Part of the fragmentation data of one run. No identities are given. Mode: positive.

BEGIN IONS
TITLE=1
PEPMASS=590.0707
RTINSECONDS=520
89.064 311
99.086 249
117.095 924
133.090 699
157.110 391
175.138 499
177.115 240
233.176 355
313.201 386
331.213 563
371.235 210
389.253 964
390.254 335
391.248 187
393.211 249
394.217 195
429.288 192
447.297 999
448.297 321
451.255 388
469.286 268
498.309 259
498.814 229
505.331 832
506.343 335
509.296 374
563.387 371
567.337 457
568.341 204
585.379 200
586.730 268
END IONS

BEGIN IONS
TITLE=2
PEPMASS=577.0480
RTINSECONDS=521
99.083 31
115.078 31
117.096 86
133.091 47
157.106 30
157.128 38
175.136 60
233.180 42
313.201 71
331.207 41
349.184 49
360.216 30
371.242 55
389.251 142
390.266 31
407.230 47
418.263 36
429.286 31
445.277 33
447.294 157
448.298 42
503.323 28
505.325 74
523.309 36
563.381 44
574.355 36
574.683 35
575.387 49
577.046 999
END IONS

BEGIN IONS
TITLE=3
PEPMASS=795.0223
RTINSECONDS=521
87.048 16
99.085 47
103.045 16
115.080 22
117.095 81
157.107 28
157.126 31
175.136 51
186.128 36
215.149 27
233.178 34
313.203 14
331.212 21
347.170 20
371.245 19
389.255 41
390.258 13
405.215 14
447.294 51
463.254 21
505.336 22
521.298 22
563.379 30
579.337 24
621.411 16
637.373 43
638.376 14
679.459 20
695.418 31
737.505 15
753.465 39
765.515 17
791.841 29
792.185 18
792.521 15
795.024 999
END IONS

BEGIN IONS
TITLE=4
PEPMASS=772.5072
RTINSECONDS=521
81.036 11
87.049 17
99.085 19
103.043 21
115.080 22
117.095 78
147.069 13
157.108 17
157.125 18
175.136 47
186.128 25
205.110 12
215.149 15
233.179 22
244.170 12
291.220 10
313.202 18
331.214 17
361.185 18
371.242 14
389.250 33
419.226 26
447.294 37
477.271 33
505.333 36
535.307 17
563.376 19
593.353 20
621.419 11
651.391 27
709.442 25
710.439 12
743.506 11
767.477 34
769.494 11
772.508 999
END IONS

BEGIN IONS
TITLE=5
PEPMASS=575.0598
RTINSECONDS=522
87.048 195
89.065 148
117.095 477
133.091 389
144.082 176
157.128 144
175.134 205
233.179 212
331.208 186
349.190 340
350.198 151
351.226 211
360.213 251
371.246 258
389.254 999
390.256 191
407.227 328
447.292 764
448.298 258
505.330 506
523.305 237
534.341 204
563.374 440
563.862 145
564.375 220
571.691 258
572.047 181
572.370 141
573.361 180
END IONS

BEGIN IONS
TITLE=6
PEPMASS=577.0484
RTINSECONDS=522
87.048 35
99.085 27
115.081 30
117.094 127
133.088 46
157.127 45
175.138 70
186.128 35
313.202 64
331.217 49
349.185 81
360.214 36
371.242 39
387.234 39
389.253 165
390.257 55
407.231 46
445.270 37
447.289 156
447.782 43
476.299 30
476.807 26
487.324 29
505.331 116
505.815 29
523.313 38
563.372 72
574.363 61
575.371 30
577.047 999
END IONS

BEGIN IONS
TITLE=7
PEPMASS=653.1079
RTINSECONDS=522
87.047 284
89.064 435
99.084 374
108.091 179
115.079 377
117.095 999
133.091 388
157.125 271
166.094 241
175.137 741
177.117 388
233.179 168
331.210 172
349.186 279
389.258 443
390.256 232
393.215 221
419.253 341
429.282 195
447.295 245
463.293 171
477.300 171
505.339 202
563.374 217
593.381 184
595.403 279
595.738 471
596.069 195
623.401 195
649.428 360
649.760 524
650.089 531
650.427 388
650.754 351
651.438 184
END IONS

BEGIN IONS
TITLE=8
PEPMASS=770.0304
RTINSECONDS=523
87.049 252
99.084 231
101.101 176
103.043 261
115.080 336
117.095 999
147.069 153
157.107 279
157.127 454
175.135 934
186.128 432
205.113 197
215.150 198
233.178 578
291.221 160
313.201 274
331.214 193
361.182 202
371.241 228
389.250 254
419.228 271
447.293 366
477.267 291
505.335 317
535.310 403
563.377 194
564.378 194
593.353 347
621.412 172
651.398 246
709.432 400
710.441 161
766.518 511
767.008 271
767.480 364
768.470 201
END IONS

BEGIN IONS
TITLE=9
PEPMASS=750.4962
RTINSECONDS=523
87.049 13
99.084 20
103.043 24
108.089 10
115.079 17
117.094 64
157.108 23
157.127 16
175.137 44
186.127 33
215.148 13
233.176 28
313.201 20
331.209 15
375.202 22
389.256 30
433.243 22
447.294 33
491.283 20
505.337 24
549.323 29
550.332 10
563.375 21
607.368 28
621.421 15
665.413 22
666.413 12
721.495 11
723.450 24
724.449 15
747.487 52
747.820 91
748.155 46
748.490 33
748.823 13
750.495 999
END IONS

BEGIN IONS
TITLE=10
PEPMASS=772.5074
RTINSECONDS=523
99.084 32
103.042 24
115.080 25
117.095 80
147.069 17
157.126 38
175.137 54
186.127 26
205.112 16
215.149 28
233.178 44
291.222 13
313.201 23
331.214 12
361.184 21
371.241 12
389.255 47
419.226 26
431.283 11
447.294 55
477.269 26
505.340 21
535.309 22
563.372 21
564.386 15
593.348 26
621.419 22
651.400 25
652.401 11
679.464 12
709.439 38
737.500 13
767.475 25
768.484 15
769.490 12
772.508 999
END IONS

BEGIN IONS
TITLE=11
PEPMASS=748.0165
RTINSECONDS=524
99.084 343
103.043 396
108.091 180
115.079 293
117.095 999
157.107 297
157.126 282
175.137 655
179.101 158
186.127 284
215.149 205
233.178 442
291.221 175
313.198 135
331.214 225
375.203 186
389.252 276
433.243 383
447.295 474
491.288 236
505.334 217
549.325 264
563.374 221
607.368 288
621.420 122
665.408 279
688.460 147
721.490 181
723.447 348
724.454 146
744.504 170
744.850 604
745.183 721
745.516 759
745.856 311
746.186 157
END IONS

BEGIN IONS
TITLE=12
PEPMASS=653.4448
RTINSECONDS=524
89.064 402
99.085 323
115.080 204
117.096 999
133.090 478
157.126 244
166.094 234
175.135 668
177.116 332
233.174 241
313.204 235
331.213 175
361.221 178
371.241 208
389.252 406
393.213 200
429.278 218
447.293 547
448.295 219
477.286 304
505.333 445
506.331 182
525.283 234
563.377 254
564.370 167
583.327 286
593.382 225
595.733 225
596.075 234
621.411 238
641.378 409
649.747 202
650.088 282
650.414 363
651.443 175
END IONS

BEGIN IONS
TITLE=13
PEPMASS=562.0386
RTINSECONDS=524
87.048 39
115.079 53
117.093 45
133.090 63
157.105 41
175.138 73
313.204 43
314.203 38
358.719 43
371.241 46
389.251 103
421.250 52
429.281 45
447.297 131
479.281 44
487.332 31
503.322 36
505.338 128
537.324 43
559.380 163
559.536 38
560.373 52
562.036 999
END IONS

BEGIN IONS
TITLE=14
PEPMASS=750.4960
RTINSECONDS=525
87.049 13
99.083 11
103.043 22
108.091 10
115.079 17
117.095 54
157.109 22
157.123 17
161.084 11
175.137 45
179.103 10
186.128 21
215.147 10
233.179 24
313.203 22
331.212 12
371.243 12
375.205 13
389.254 28
433.242 22
447.297 36
491.286 22
505.337 31
549.326 25
550.330 10
563.376 16
607.369 25
665.411 24
666.414 15
723.445 26
724.459 14
747.489 54
747.822 95
748.155 59
748.492 29
750.496 999
END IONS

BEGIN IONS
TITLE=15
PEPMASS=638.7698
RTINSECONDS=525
87.049 310
89.065 442
99.085 501
115.080 510
117.095 938
133.091 641
144.081 382
157.127 253
175.136 885
177.116 558
313.201 345
331.208 320
368.214 260
375.235 290
389.254 645
393.210 278
447.296 999
484.299 253
505.336 745
539.305 336
563.376 520
580.721 307
621.424 388
635.412 426
635.746 549
636.409 450
END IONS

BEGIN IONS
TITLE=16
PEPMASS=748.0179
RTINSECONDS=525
87.048 112
99.084 162
103.045 179
108.088 175
115.077 114
117.094 999
157.126 472
161.086 183
175.137 659
186.128 136
215.149 120
233.179 398
291.217 114
331.213 190
375.203 274
389.255 360
390.264 139
433.241 285
447.292 281
491.284 245
505.342 160
549.327 210
563.368 169
607.367 344
665.409 294
688.136 108
723.448 321
724.462 144
744.008 105
744.507 298
744.847 878
745.004 219
745.184 898
745.516 790
745.845 409
746.190 142
END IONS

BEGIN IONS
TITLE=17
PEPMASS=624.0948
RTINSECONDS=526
99.084 299
115.081 504
117.096 999
133.089 623
157.124 376
175.136 559
177.116 344
233.179 484
313.201 351
331.214 341
361.221 259
389.255 880
390.258 261
433.270 460
437.245 304
447.299 795
491.312 361
495.288 294
505.334 668
553.321 349
563.376 458
611.365 451
620.739 539
621.070 692
621.420 538
622.030 800
622.423 329
END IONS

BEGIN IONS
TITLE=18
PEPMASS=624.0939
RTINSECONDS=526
87.048 350
89.064 627
99.085 369
115.080 674
117.095 916
133.090 855
157.125 607
175.136 855
233.179 366
255.161 296
313.202 356
331.209 382
371.246 434
389.250 748
433.278 267
437.237 459
447.299 999
448.300 300
462.284 347
491.314 501
495.282 401
505.336 804
506.342 303
553.319 315
563.374 666
611.361 516
620.733 595
621.071 453
621.417 620
622.023 530
622.412 311
END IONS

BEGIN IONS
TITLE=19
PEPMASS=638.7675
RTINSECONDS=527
89.064 197
99.084 315
115.080 383
117.095 999
133.091 531
144.080 332
157.108 245
175.138 722
186.126 228
233.176 218
313.203 334
371.243 222
389.255 474
390.257 203
426.256 201
429.281 210
447.298 853
448.300 327
481.265 238
484.291 202
505.339 469
506.339 198
539.307 368
563.376 429
571.366 212
597.343 334
621.419 413
635.745 220
636.404 297
END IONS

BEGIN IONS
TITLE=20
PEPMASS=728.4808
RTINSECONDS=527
81.036 12
87.048 20
99.084 22
115.080 15
117.058 27
117.095 74
157.107 24
157.124 18
175.103 11
175.137 46
177.117 13
186.127 26
233.178 31
313.201 18
331.211 19
371.235 10
389.223 28
389.253 35
390.253 11
447.262 31
447.296 22
448.269 12
505.306 23
505.331 25
563.356 25
621.387 22
622.399 14
679.424 26
680.434 14
681.448 8
699.482 17
699.983 17
703.793 17
704.129 14
728.482 999
END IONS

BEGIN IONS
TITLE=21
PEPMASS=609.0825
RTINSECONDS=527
87.048 445
89.064 378
99.084 406
115.079 329
117.094 999
133.090 918
144.081 337
157.126 248
175.137 478
177.117 530
313.203 274
331.209 331
375.241 428
389.258 682
391.233 325
393.211 400
435.263 240
440.273 248
447.295 908
463.287 262
498.314 279
505.332 544
506.338 259
509.300 265
563.374 496
606.056 778
606.398 559
606.725 300
607.402 309
END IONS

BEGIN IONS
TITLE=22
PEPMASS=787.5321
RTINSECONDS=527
87.049 19
99.084 37
115.080 28
117.095 114
157.107 33
157.127 47
158.097 19
175.136 83
177.117 38
186.129 37
215.148 31
233.178 31
273.188 22
291.220 19
313.199 38
331.213 32
389.254 62
391.234 22
429.281 17
447.291 59
449.275 22
505.332 39
506.341 17
507.317 33
563.381 32
565.354 26
621.420 33
623.399 38
679.457 19
681.439 40
682.438 18
739.481 43
783.501 21
784.008 31
784.504 24
787.531 999
END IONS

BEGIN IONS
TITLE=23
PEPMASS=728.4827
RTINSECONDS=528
99.086 18
108.090 11
117.059 24
117.095 65
133.090 15
157.106 26
157.126 23
175.100 16
175.137 33
186.129 18
215.149 10
233.178 19
255.159 9
313.200 18
331.207 15
371.240 13
389.219 32
389.253 38
390.262 11
447.266 28
447.292 34
448.297 10
505.304 27
505.331 27
563.345 30
564.345 12
621.382 24
622.417 9
679.433 21
680.432 9
699.483 15
699.982 11
703.456 14
703.805 14
704.129 10
728.482 999
END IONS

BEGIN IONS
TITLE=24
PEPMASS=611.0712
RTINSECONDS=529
81.036 27
87.049 31
89.064 40
117.095 111
133.090 56
144.081 28
157.110 25
157.124 36
175.136 67
177.114 25
313.200 42
331.212 48
371.245 29
389.255 106
393.211 57
411.256 27
440.274 27
440.771 24
447.295 111
451.253 27
469.295 26
498.310 48
505.336 72
509.293 34
563.377 80
564.377 24
567.334 42
608.050 28
608.720 25
611.069 999
END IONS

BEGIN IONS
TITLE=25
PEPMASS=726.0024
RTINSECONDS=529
99.084 230
108.090 167
115.080 202
117.059 304
117.095 999
133.089 173
157.110 216
157.125 360
175.100 185
175.137 601
186.126 185
215.148 150
233.143 140
233.179 390
331.209 204
371.246 147
389.221 312
389.251 294
447.290 407
448.302 153
505.302 332
505.335 456
563.351 266
563.369 293
564.340 148
621.381 361
679.427 339
680.429 147
699.478 289
699.985 262
703.796 235
722.497 188
722.800 146
722.984 239
723.125 163
723.461 138
END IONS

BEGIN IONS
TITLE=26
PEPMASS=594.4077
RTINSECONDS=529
89.063 279
99.085 396
115.079 440
117.095 998
131.074 311
133.091 571
175.138 683
177.118 319
186.129 357
313.200 478
331.210 345
349.187 477
363.165 326
371.238 288
389.252 841
419.261 252
447.293 999
465.268 291
504.321 258
505.337 714
506.341 296
523.311 316
534.339 266
537.288 277
549.354 247
563.378 327
581.349 258
591.383 716
591.722 515
592.058 475
592.380 371
END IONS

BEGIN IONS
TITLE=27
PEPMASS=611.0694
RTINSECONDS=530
89.065 24
99.086 37
117.095 118
133.090 63
157.126 37
175.137 85
177.116 35
233.179 38
313.203 41
331.210 62
353.210 28
371.240 28
389.252 97
390.257 25
393.211 63
411.250 31
440.271 28
447.295 132
448.298 44
451.251 30
469.289 31
498.312 34
505.336 67
527.334 51
549.366 24
556.357 29
563.380 72
564.385 31
567.332 59
585.382 25
608.380 25
611.070 999
END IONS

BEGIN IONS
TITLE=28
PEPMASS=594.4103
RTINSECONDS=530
87.049 197
99.084 246
115.078 244
117.095 700
133.089 526
175.136 451
177.113 195
233.178 293
255.160 205
313.202 378
331.209 302
349.186 307
371.241 236
375.237 189
389.252 999
407.228 301
433.288 185
447.291 908
476.296 213
487.329 205
505.336 508
506.339 214
523.313 326
563.376 287
567.328 190
581.349 235
591.388 383
591.720 406
592.055 247
592.131 220
592.395 212
END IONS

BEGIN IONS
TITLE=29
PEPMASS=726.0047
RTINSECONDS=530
87.048 204
99.086 259
101.099 135
108.091 195
115.078 175
117.059 401
117.095 999
133.090 146
157.109 230
157.127 306
175.097 174
175.136 795
186.127 312
215.148 127
233.176 297
291.224 143
313.203 231
331.172 154
331.211 177
389.215 215
389.254 368
447.264 372
447.292 540
448.266 164
505.333 357
563.342 416
621.387 304
679.427 274
699.486 173
699.981 259
703.462 180
703.795 150
704.132 138
722.496 698
722.993 454
723.478 136
END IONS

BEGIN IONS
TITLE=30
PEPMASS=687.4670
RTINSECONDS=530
89.064 344
99.084 481
108.090 247
115.079 478
117.095 999
133.089 943
157.126 412
175.138 930
177.117 544
233.179 473
349.184 273
353.210 288
363.204 278
389.248 382
393.210 284
437.239 415
440.273 258
447.292 322
449.269 385
505.317 301
579.371 285
623.401 253
629.421 877
629.754 708
653.412 339
681.437 278
683.766 427
684.115 387
684.450 672
684.779 550
684.956 271
685.217 510
685.456 578
685.716 318
END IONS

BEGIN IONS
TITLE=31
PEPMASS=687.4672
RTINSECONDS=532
87.050 331
89.065 575
99.083 463
115.079 316
117.094 837
133.089 999
144.081 448
157.125 505
175.137 847
177.114 446
233.178 504
313.203 256
331.210 253
389.253 421
393.210 253
419.270 236
433.281 309
447.294 709
505.339 372
563.367 297
565.367 287
593.380 232
607.395 261
621.423 332
623.405 429
629.427 443
629.763 594
630.092 415
684.109 368
684.448 786
684.777 319
684.961 402
685.211 458
685.463 563
685.712 235
685.963 244
END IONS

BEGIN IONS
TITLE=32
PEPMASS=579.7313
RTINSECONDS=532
81.037 200
87.048 285
115.079 266
117.095 956
133.089 417
157.126 292
175.138 512
233.178 227
255.162 276
305.163 313
313.206 357
331.215 253
363.200 359
371.242 336
389.253 903
396.243 217
421.241 231
433.282 263
447.295 999
448.297 267
454.284 263
479.282 306
483.310 227
505.334 825
512.330 200
563.376 503
564.385 226
576.707 408
577.048 411
577.381 443
END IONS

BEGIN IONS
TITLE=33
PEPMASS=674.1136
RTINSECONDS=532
89.063 52
115.080 55
117.095 105
133.089 78
144.081 40
151.090 30
157.127 31
175.136 72
177.117 60
233.179 35
389.245 44
405.247 41
447.298 41
477.307 35
639.394 32
641.945 32
670.460 701
670.961 999
671.463 479
671.964 185
672.411 38
672.466 53
674.110 715
END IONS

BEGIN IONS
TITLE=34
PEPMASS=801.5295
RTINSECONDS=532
99.085 16
103.043 16
115.080 16
117.096 66
147.070 14
157.108 22
157.125 30
172.096 11
175.137 46
186.128 40
205.112 12
233.178 23
313.204 14
331.209 18
361.183 12
371.244 15
389.254 33
419.226 30
447.295 38
448.299 12
477.272 22
505.340 33
535.312 14
563.377 18
593.352 26
621.418 13
651.394 34
652.398 11
679.464 14
709.436 26
710.444 13
767.480 33
768.482 12
798.222 12
799.545 13
801.530 999
END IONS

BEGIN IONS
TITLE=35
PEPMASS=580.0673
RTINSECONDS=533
87.049 380
99.086 197
115.080 244
117.095 952
133.090 290
144.083 185
175.137 435
177.114 251
233.178 284
299.144 400
305.161 300
313.204 460
331.216 402
363.198 379
371.241 381
389.254 758
390.256 243
396.243 291
421.242 232
425.264 181
429.286 203
447.293 999
448.299 278
454.282 220
479.289 307
483.307 200
505.339 621
512.323 251
537.328 469
563.375 541
564.380 225
576.714 228
577.057 188
END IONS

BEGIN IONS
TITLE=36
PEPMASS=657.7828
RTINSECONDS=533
87.048 300
89.065 643
99.085 421
115.079 345
117.095 899
133.090 861
157.126 422
175.138 999
177.116 449
197.119 234
233.176 234
255.161 229
349.193 266
389.256 381
393.211 285
405.247 357
425.263 216
435.259 238
447.292 395
449.276 256
463.288 243
477.309 240
505.336 327
507.315 257
563.375 380
565.355 252
579.373 288
595.374 277
600.072 297
621.417 311
623.403 252
651.447 284
654.427 453
654.763 844
655.094 705
655.434 541
END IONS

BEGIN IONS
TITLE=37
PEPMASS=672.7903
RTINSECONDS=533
89.063 37
99.084 40
115.080 41
117.096 87
133.090 60
157.128 35
175.136 55
177.118 52
233.177 44
389.252 56
447.296 60
505.333 35
669.443 146
669.766 40
669.954 75
670.104 31
670.458 999
670.961 780
END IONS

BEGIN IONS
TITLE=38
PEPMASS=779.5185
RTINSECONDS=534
81.037 12
87.048 13
99.084 25
103.044 22
115.079 26
117.095 54
157.108 24
157.126 26
161.085 21
175.136 53
179.104 11
186.128 36
215.148 13
233.177 25
313.203 16
331.212 23
371.243 11
375.200 20
389.255 36
390.256 13
429.284 10
433.243 23
447.298 44
487.324 11
491.286 27
496.335 11
505.338 34
549.331 25
563.379 24
607.367 24
621.423 18
665.411 32
666.415 12
723.452 27
724.455 17
779.518 999
END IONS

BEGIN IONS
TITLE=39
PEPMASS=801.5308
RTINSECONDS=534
87.049 15
99.084 23
103.043 33
115.081 20
117.096 66
133.088 11
147.069 11
157.108 28
157.126 30
175.136 49
186.128 35
233.178 25
244.172 14
273.190 14
313.199 19
331.211 15
389.251 35
419.225 14
447.293 36
477.271 19
478.273 16
505.335 26
535.308 22
563.380 18
593.358 17
621.427 12
651.399 28
652.396 13
679.460 11
709.438 30
710.450 13
767.481 36
768.477 13
798.216 14
798.552 15
801.531 999
END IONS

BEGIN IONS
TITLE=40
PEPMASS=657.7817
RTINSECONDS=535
87.049 285
89.064 284
99.083 433
115.080 245
117.096 999
133.090 622
144.080 312
157.127 282
166.096 176
175.137 515
177.116 360
233.178 291
313.202 202
375.236 170
377.220 167
389.256 254
393.211 238
426.258 194
433.279 262
446.291 179
447.293 540
491.316 219
505.338 342
521.335 176
563.379 289
593.390 171
600.073 195
621.416 260
654.759 368
655.100 253
655.426 366
END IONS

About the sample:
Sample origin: Mus musculus
Instrument: impact
Infection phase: post
Material: feces
Health: Chagas disease (infected)
Treatment: Trypanosoma cruzi infection (CL+Luc)
Method: LC-MS C18 positive ESI, maXis Impact
Time: day 28 post-infection
Extract: 50% methanol
Latitude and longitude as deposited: 32.84 N, 117.26 W
